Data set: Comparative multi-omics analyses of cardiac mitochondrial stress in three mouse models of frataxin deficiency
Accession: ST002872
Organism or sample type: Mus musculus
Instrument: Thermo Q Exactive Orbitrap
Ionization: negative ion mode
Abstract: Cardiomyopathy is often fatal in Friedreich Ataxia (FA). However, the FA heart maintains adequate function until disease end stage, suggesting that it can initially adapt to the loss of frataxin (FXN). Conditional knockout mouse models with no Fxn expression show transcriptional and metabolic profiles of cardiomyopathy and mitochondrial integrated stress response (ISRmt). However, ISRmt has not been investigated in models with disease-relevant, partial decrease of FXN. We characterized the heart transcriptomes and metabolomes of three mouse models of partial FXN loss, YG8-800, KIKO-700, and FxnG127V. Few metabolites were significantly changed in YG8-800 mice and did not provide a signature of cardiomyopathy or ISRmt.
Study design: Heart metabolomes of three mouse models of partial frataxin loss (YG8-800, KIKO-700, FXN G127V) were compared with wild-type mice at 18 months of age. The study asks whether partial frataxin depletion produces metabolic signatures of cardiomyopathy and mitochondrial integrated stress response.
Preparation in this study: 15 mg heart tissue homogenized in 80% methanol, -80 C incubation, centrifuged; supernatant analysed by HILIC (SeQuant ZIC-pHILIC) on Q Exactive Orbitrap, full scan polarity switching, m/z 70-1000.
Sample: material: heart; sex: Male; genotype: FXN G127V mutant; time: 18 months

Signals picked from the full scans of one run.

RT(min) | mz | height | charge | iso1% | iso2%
7.16 | 147.946 | 1.2e4 | - | - | -
7.18 | 384.152 | 3.8e4 | - | - | -
7.18 | 155.010 | 2.1e4 | - | - | -
7.18 | 197.045 | 1.7e4 | - | - | -
7.18 | 112.055 | 1.6e4 | - | - | -
7.18 | 140.072 | 1.5e4 | - | - | -
7.18 | 269.212 | 1.3e4 | - | - | -
7.21 | 300.106 | 7.6e4 | - | - | -
7.21 | 417.322 | 1.7e4 | - | - | -
7.21 | 191.010 | 1.6e4 | - | - | -
7.21 | 136.891 | 1.4e4 | - | - | -
7.21 | 148.023 | 1.4e4 | - | - | -
7.23 | 535.154 | 7.0e4 | 1 | 28 | -
7.23 | 486.184 | 5.1e4 | - | - | -
7.23 | 119.030 | 2.1e4 | - | - | -
7.23 | 389.290 | 1.4e4 | - | - | -
7.23 | 115.023 | 1.4e4 | - | - | -
7.23 | 106.041 | 1.3e4 | - | - | -
7.23 | 159.041 | 1.3e4 | - | - | -
7.23 | 151.008 | 1.1e4 | - | - | -
7.25 | 303.050 | 1.1e5 | - | - | -
7.25 | 557.135 | 4.1e4 | - | - | -
7.25 | 303.081 | 3.8e4 | - | - | -
7.25 | 305.047 | 3.1e4 | - | - | -
7.25 | 146.082 | 2.8e4 | - | - | -
7.25 | 376.092 | 2.5e4 | - | - | -
7.25 | 162.077 | 2.4e4 | - | - | -
7.25 | 144.038 | 1.6e4 | - | - | -
7.25 | 131.054 | 1.4e4 | - | - | -
7.25 | 173.118 | 1.3e4 | - | - | -
7.27 | 330.069 | 8.1e4 | - | - | -
7.27 | 425.062 | 7.6e4 | - | - | -
7.27 | 392.120 | 5.7e4 | - | - | -
7.27 | 431.079 | 5.3e4 | - | - | -
7.27 | 410.130 | 4.1e4 | - | - | -
7.27 | 267.088 | 2.3e4 | - | - | -
7.27 | 218.094 | 2.1e4 | - | - | -
7.27 | 276.062 | 1.9e4 | - | - | -
7.27 | 365.050 | 1.4e4 | - | - | -
7.27 | 125.061 | 1.3e4 | - | - | -
